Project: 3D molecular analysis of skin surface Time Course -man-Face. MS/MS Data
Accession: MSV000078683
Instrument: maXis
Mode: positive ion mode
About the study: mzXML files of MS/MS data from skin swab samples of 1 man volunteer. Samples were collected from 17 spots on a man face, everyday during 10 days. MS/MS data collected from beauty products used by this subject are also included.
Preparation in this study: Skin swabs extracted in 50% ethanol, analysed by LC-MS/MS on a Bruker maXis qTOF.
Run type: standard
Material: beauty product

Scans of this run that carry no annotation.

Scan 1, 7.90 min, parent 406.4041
+++, over 30%:
360.3232,361.3222,219.1068,404.2998,144.1759,236.1511,250.1723,358.2984,121.0359,250.2059,226.9462,248.1652,251.1822,221.1698

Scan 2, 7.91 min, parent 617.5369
+++, over 30%:
226.9538,221.1755,566.9296,279.1586,307.2299,310.3054,363.7364,571.4232,261.1550,263.1290,337.0910,406.3219,572.4030,615.3297

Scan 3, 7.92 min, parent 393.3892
+++, over 30%:
391.2653,143.0129,259.0572,377.1918,327.2389

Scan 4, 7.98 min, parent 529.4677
+++, over 30%:
526.3410,226.9541,494.2697,345.1542,496.3324,184.7939,362.9252,361.2411,522.8243,306.8919,527.3088,526.9526,247.1261,266.1836

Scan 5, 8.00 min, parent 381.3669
+++, over 30%:
338.3431,147.9402,379.2252,318.8884,313.1324,339.3335,379.1531,341.2340,321.3152,336.7153,195.0276,299.2539,379.2848,250.9366

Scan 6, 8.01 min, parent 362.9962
+++, over 30%:
158.9653,361.2412,226.9535,331.2921,201.1240
++, 5 to 30%:
234.2967,123.0751,226.9872

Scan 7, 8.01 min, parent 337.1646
+++, over 30%:
226.2177,226.9542,335.1259,272.1255,327.9411
++, 5 to 30%:
335.2024

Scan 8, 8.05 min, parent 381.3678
+++, over 30%:
337.9169,292.1468,338.3558,379.2962,158.9713,318.3166,240.8661,226.9483,325.2523,204.9868,264.9227,253.8624,379.3504,282.1308

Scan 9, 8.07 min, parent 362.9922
+++, over 30%:
158.9640,308.1897,269.2751,274.1765,191.8518,361.1600,361.3469,158.8384
++, 5 to 30%:
227.9529,246.8604,226.9502,159.1945,361.2116

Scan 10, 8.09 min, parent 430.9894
+++, over 30%:
226.9539
++, 5 to 30%:
90.9752,158.9639,429.2938,393.3141,428.7336,366.1304,227.9531,226.8883,429.2567,228.9602,329.2571,227.2030,227.2540

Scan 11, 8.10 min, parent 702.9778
+++, over 30%:
430.9131,226.9483,158.9621,634.1309,335.2097,566.8813,189.2000
++, 5 to 30%:
363.9340,665.9411,427.3016,296.9943,567.9014,663.6257,111.9908

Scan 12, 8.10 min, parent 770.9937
+++, over 30%:
498.9073,566.8855,158.9698,226.9531,566.9349,430.9124,434.8212,355.7470,362.1794,417.2800,187.0830,430.9768,499.9194,284.8837

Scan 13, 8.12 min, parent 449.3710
+++, over 30%:
381.2972,351.2034,440.1916,335.2604,382.1874,387.1611,293.1471,415.7819
++, 5 to 30%:
197.9716,287.1574,362.9327,415.2710,259.0220,382.0397

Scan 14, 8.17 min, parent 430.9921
+++, over 30%:
226.9524,227.9528
++, 5 to 30%:
428.2267,199.0195,393.3058,158.9648,429.2521,429.3634,320.8622,147.0029,239.0851,324.0659,364.3055,362.9326

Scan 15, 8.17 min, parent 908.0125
+++, over 30%:
702.8619,770.8511,226.9528,566.8901,755.7596,362.9477,419.3419,366.2670,200.9458,307.1984,498.9083,137.0585,665.1218,301.2110

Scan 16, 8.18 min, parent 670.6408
+++, over 30%:
296.9939,193.0934,226.9490,99.8651,121.0993,498.8985,516.9874,604.8803,465.2103,639.4805,566.8868,133.0805,569.4089,635.3629

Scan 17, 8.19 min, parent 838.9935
+++, over 30%:
702.8575,430.9128,158.9637,226.9553,305.1834,635.8607,568.8791,230.9204,837.0413,362.9289,640.1197,439.1907,502.8628,566.8932

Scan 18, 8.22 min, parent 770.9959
+++, over 30%:
226.9529,498.9030,430.9126,566.8853,158.9623,321.3401,362.9186,226.9871,634.8741,376.3079,413.2794,768.7192,261.1841,366.8955

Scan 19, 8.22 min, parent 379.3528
+++, over 30%:
339.9235,150.1132,181.0896,299.1953,274.1239,306.9233,336.3321,377.2654,183.1026,340.8665,267.0149,373.4621,349.0524,377.2345

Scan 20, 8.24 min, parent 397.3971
+++, over 30%:
395.2216,395.2943,97.0999,326.9116,395.2405,287.1068,307.0208,330.1308,362.2624
++, 5 to 30%:
203.8323

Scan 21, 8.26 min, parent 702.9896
+++, over 30%:
430.9150,498.9072,566.8857,226.9530,362.9241,226.9780,83.9347,208.0565,158.9637,424.8380,242.9231
++, 5 to 30%:
264.2562,565.3774,431.9143

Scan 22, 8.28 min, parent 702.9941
+++, over 30%:
158.9627,430.9186,226.9510,257.1594,566.8864,307.2510,498.8972
++, 5 to 30%:
325.2632,672.4211,204.0426,249.1031,319.2116,431.9352,456.8674

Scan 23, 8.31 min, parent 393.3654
+++, over 30%:
235.1225,354.2780,326.9695,391.2225,393.3694
++, 5 to 30%:
329.2463,353.2830

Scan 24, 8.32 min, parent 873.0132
+++, over 30%:
226.9515,430.9175,437.1885,526.3369,723.7755,362.9482,641.1445,465.0836,774.8807,764.8755,557.0336,325.2957,809.5079,871.1841

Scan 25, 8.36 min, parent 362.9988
+++, over 30%:
226.9511
++, 5 to 30%:
360.3236,158.9411,158.9792,139.8975,295.0981,106.8646,158.9633,247.8770,263.1580,247.1291,165.0875,361.2106,342.3183

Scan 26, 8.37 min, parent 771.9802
+++, over 30%:
566.8817,226.9524,498.9031,634.8893,362.9252,229.0863,582.8714,738.4667,515.8800
++, 5 to 30%:
413.2731,702.8788,430.9170,507.1854,158.9700

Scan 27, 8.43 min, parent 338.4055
+++, over 30%:
321.3129,142.1319,161.0999,125.0934,251.2359,270.9882,335.8180,333.1771,120.8785,303.7330,275.2216,304.3329,118.0633
++, 5 to 30%:
304.0450

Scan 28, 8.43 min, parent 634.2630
+++, over 30%:
362.9272,430.9162,431.9228,226.9522,158.9650,618.0961,498.8969,631.4426,363.9339,493.8454,604.3184,631.5291
++, 5 to 30%:
499.8943,598.8964

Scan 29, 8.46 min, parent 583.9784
+++, over 30%:
447.9036,226.9518,581.4037,362.9368,581.2653,430.9356,304.2602,552.7981,242.9203,249.1722,400.8882,567.2996,577.2006,582.4736

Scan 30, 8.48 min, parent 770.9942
+++, over 30%:
430.9124,226.9532,158.9609,328.8170,362.9219,414.2952,634.8792,566.8892,768.6810
++, 5 to 30%:
634.9001,711.4360,749.9813,431.9147,499.9057
